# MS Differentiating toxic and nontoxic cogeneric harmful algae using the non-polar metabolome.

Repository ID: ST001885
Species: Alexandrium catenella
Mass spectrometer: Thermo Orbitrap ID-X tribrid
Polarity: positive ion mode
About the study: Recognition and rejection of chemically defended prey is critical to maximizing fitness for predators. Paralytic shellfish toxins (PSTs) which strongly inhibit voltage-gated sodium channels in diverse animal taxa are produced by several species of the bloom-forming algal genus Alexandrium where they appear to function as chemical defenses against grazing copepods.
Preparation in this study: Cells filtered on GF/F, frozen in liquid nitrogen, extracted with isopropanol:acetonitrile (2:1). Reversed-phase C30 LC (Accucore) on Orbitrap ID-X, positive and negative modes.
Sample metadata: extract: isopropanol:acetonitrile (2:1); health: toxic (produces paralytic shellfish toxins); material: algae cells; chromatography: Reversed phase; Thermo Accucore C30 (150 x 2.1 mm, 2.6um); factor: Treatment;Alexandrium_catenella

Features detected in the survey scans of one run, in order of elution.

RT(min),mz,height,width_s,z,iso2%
8.78,923.790,9.1e5,4,-,-
8.78,1026.848,8.3e5,4,1,-
8.78,894.755,7.7e5,4,1,-
8.78,868.740,7.1e5,2,1,-
8.78,794.724,4.2e5,3,-,-
8.79,458.420,7.3e5,17,-,-
8.79,448.327,4.5e5,11,-,-
8.80,492.405,2.6e6,16,1,-
8.80,1168.948,2.3e6,9,1,43
8.80,1194.964,1.3e6,12,1,-
8.80,1411.203,1.0e6,3,1,68
8.80,413.266,9.1e5,4,-,-
8.80,1121.951,8.6e5,5,1,-
8.80,1068.917,7.6e5,8,-,-
8.80,369.352,6.2e5,3,1,-
8.80,1173.903,5.7e5,5,1,36
8.80,952.833,3.4e6,4,1,18
8.80,1000.833,1.1e6,3,1,-
8.80,764.574,4.9e5,4,-,-
8.80,1095.935,4.8e5,10,-,-
8.80,896.770,4.6e5,4,-,-
8.81,926.817,4.4e6,4,1,22
8.81,907.772,2.4e6,3,1,22
8.81,1573.386,7.7e5,3,1,57
8.81,1862.619,4.8e5,4,1,-
8.81,1580.349,4.5e5,2,-,-
8.81,906.836,4.1e5,2,-,-
8.82,900.802,1.3e6,4,1,-
8.82,949.745,7.3e5,6,1,-
8.82,897.731,6.8e5,4,-,-
8.82,1078.880,4.8e5,2,-,-
8.83,1740.525,4.4e6,5,1,65
8.83,986.911,4.0e6,3,1,22
8.83,929.828,1.3e6,5,-,-
8.83,930.848,9.5e5,3,1,-
8.83,1766.539,8.3e5,2,1,-
8.83,959.883,4.6e5,2,-,-
8.84,932.864,3.6e6,8,1,-
8.84,917.828,2.0e6,6,1,-
8.84,918.848,1.7e6,4,1,-
8.84,906.839,1.4e6,4,-,-
8.84,1268.081,8.8e5,3,-,-
8.84,1789.607,5.1e5,3,-,-
8.84,1760.573,4.2e5,2,-,-
8.85,869.466,6.1e5,5,-,-
8.85,885.246,4.7e5,3,-,-
8.86,1769.582,5.3e5,3,-,-
8.87,908.807,3.5e6,6,1,27
8.87,603.535,2.1e6,6,1,-
8.87,1742.563,1.2e6,4,-,-
8.87,930.832,7.6e5,5,-,-
8.87,916.833,5.9e5,4,-,-
8.88,882.791,3.3e6,6,-,-
8.88,173.448,2.1e6,4,-,-
8.88,884.797,9.8e5,6,-,-
8.89,890.817,1.0e6,7,-,-
8.89,549.488,7.6e5,4,-,-
8.89,884.230,6.1e5,5,-,-
8.90,860.773,6.3e5,6,-,-
8.91,551.503,3.2e6,5,1,-
8.91,173.449,2.0e6,5,-,-
8.91,883.794,1.9e6,7,-,-
8.91,827.781,1.2e6,4,-,-
8.91,1267.078,8.0e5,3,-,-
8.91,1850.575,6.3e5,7,-,-
8.91,864.801,6.1e5,7,-,-
8.92,904.833,4.8e6,5,-,-
8.92,906.849,2.9e6,6,-,-
8.92,907.852,2.7e6,5,1,-
8.92,891.812,1.5e6,3,1,-
8.92,361.222,5.9e5,9,-,-
8.92,1688.494,3.9e6,5,1,74
8.92,936.838,1.4e6,6,-,-
8.93,922.786,1.8e6,3,-,-
8.93,893.836,1.6e6,2,-,-
8.93,892.832,1.2e6,7,-,-
8.93,848.771,1.2e6,3,1,-
8.93,880.824,1.1e6,4,-,-
8.93,1241.063,1.0e6,7,-,-
8.94,894.848,4.1e6,4,1,17
8.94,908.864,1.8e6,4,1,27
8.94,872.719,4.7e5,3,-,-
8.95,1026.848,1.7e6,4,1,32
8.95,1120.948,1.4e6,7,1,-
8.95,1147.967,7.2e5,14,-,-
8.95,1663.481,7.1e5,5,-,-
8.95,871.716,5.3e5,5,-,-
8.96,829.726,1.4e6,3,1,-
8.96,937.841,9.2e5,6,1,-
8.96,923.729,6.7e5,4,-,-
8.96,173.449,6.1e5,4,-,-
8.96,949.744,4.7e5,3,-,-
8.97,952.833,2.1e6,4,-,-
8.97,1002.849,9.0e5,6,1,-
8.97,978.864,6.2e5,4,1,-
8.97,897.731,5.0e5,5,-,-
8.97,436.342,4.9e5,20,-,-
8.98,1170.963,2.2e6,5,1,31
8.98,1068.916,4.7e5,13,-,-
8.99,742.650,5.8e5,3,1,-
8.99,931.773,5.7e5,3,1,-
8.99,1020.917,4.9e5,4,1,25
8.99,996.896,4.5e5,4,1,-
8.99,226.952,4.2e5,17,-,-
8.99,1684.249,4.0e5,3,1,49
9.00,1175.919,5.0e5,6,1,-
9.03,1161.882,2.2e6,4,1,37
9.03,1227.005,8.4e5,4,1,46
9.03,1241.021,7.6e5,4,1,39
9.04,1202.938,4.4e5,13,-,-
9.05,1165.010,8.1e5,8,1,37
9.05,1179.026,5.8e5,10,1,-
9.06,1099.888,1.4e6,8,1,26
9.07,1094.932,4.4e6,10,1,32
9.07,928.833,3.3e6,4,1,16
9.07,1197.982,1.6e6,15,1,-
9.07,1201.934,5.3e5,13,-,-
9.07,998.911,4.9e5,4,1,-
9.08,923.790,6.3e5,2,-,-
9.08,1028.864,5.3e5,5,1,-
9.08,894.755,5.2e5,2,-,-
9.08,896.771,4.7e5,8,-,-
9.09,1048.927,2.8e6,5,1,29
9.09,1006.880,7.6e5,4,-,-
9.10,983.804,3.8e6,6,1,25
9.10,1062.942,2.2e6,5,1,34
9.10,864.802,1.5e6,5,1,21
9.10,907.773,1.5e6,5,1,17
9.10,972.896,1.4e6,5,1,24
9.10,986.911,1.1e6,5,1,28
9.10,994.880,5.0e5,6,1,-
9.10,912.838,4.9e5,5,1,22
9.11,1196.979,2.0e6,16,-,-
9.11,1072.948,1.3e6,4,1,25
9.11,1887.632,7.3e5,3,1,76
9.11,973.762,6.2e5,5,1,21
9.11,1913.647,5.0e5,4,1,105
9.12,1020.917,6.9e5,3,1,-
9.12,923.790,6.3e5,2,-,-
9.13,808.776,3.9e6,4,1,19
9.13,1222.995,1.3e6,10,1,-
9.13,878.854,8.2e5,4,1,21
9.13,1046.932,5.2e5,7,1,-
9.13,892.869,5.1e5,5,1,21
9.13,1070.932,4.0e5,8,-,-
9.14,813.731,6.3e5,5,1,18
9.14,1172.979,5.0e5,7,-,-
9.15,862.822,2.9e6,4,1,21
9.15,782.760,2.8e6,5,1,15
9.15,946.917,6.0e5,5,1,25
9.15,852.838,5.7e5,4,1,23
9.15,1030.880,3.6e6,5,1,25
9.15,926.817,1.1e6,5,1,-
9.15,787.715,7.9e5,4,1,-
9.15,932.901,7.5e5,5,1,28
9.15,866.854,5.3e5,4,1,22
9.16,1096.948,3.2e6,7,1,28
9.16,1148.979,2.5e6,6,1,33
9.16,1101.903,1.0e6,7,1,24
9.16,836.807,8.1e5,4,1,20
9.16,1174.994,6.6e5,5,1,35
9.16,867.778,6.4e5,5,1,-
9.16,1167.026,6.0e5,7,1,38
9.16,1219.058,5.4e5,5,1,41
9.16,1035.835,4.1e5,5,1,46
9.17,1009.820,1.8e6,4,1,29
9.17,1074.942,1.0e6,4,1,28
9.17,1088.958,8.7e5,4,1,32
9.18,1153.935,8.5e5,6,1,40
9.18,1225.009,8.0e5,4,1,42
9.18,1181.041,4.8e5,8,1,37
9.20,1054.880,1.9e6,4,1,35
9.20,413.266,1.8e6,8,1,-
9.20,301.141,6.3e5,9,-,-
9.23,1249.011,4.2e5,13,1,-
9.24,930.849,1.5e6,4,1,-
9.24,756.666,1.4e6,3,1,20
9.24,980.864,8.1e5,4,-,-
9.25,954.849,1.3e6,4,1,23
9.26,909.788,3.3e6,3,1,16
9.26,932.864,1.0e6,6,1,-
9.26,988.927,3.8e6,5,1,19
9.26,979.852,6.8e5,4,-,-
9.26,1201.011,4.9e5,9,-,-
9.26,960.896,4.7e5,4,-,-
9.26,1617.449,4.7e5,3,1,64
9.27,1770.572,9.1e5,3,1,81
9.27,1251.026,8.6e5,4,1,44
9.27,605.550,7.1e5,5,-,-
9.27,900.750,5.2e5,6,-,-
9.27,961.899,5.0e5,4,-,-
9.28,1765.617,4.3e6,3,1,79
9.28,934.880,3.0e6,4,1,16
9.29,920.864,1.3e6,6,1,-
9.29,910.822,1.1e6,6,-,-
9.29,911.826,1.0e6,4,1,-
9.29,577.519,1.0e6,4,1,-
9.29,928.833,9.5e5,4,1,-
9.29,173.448,8.7e5,3,-,-
9.29,919.844,7.2e5,4,1,-
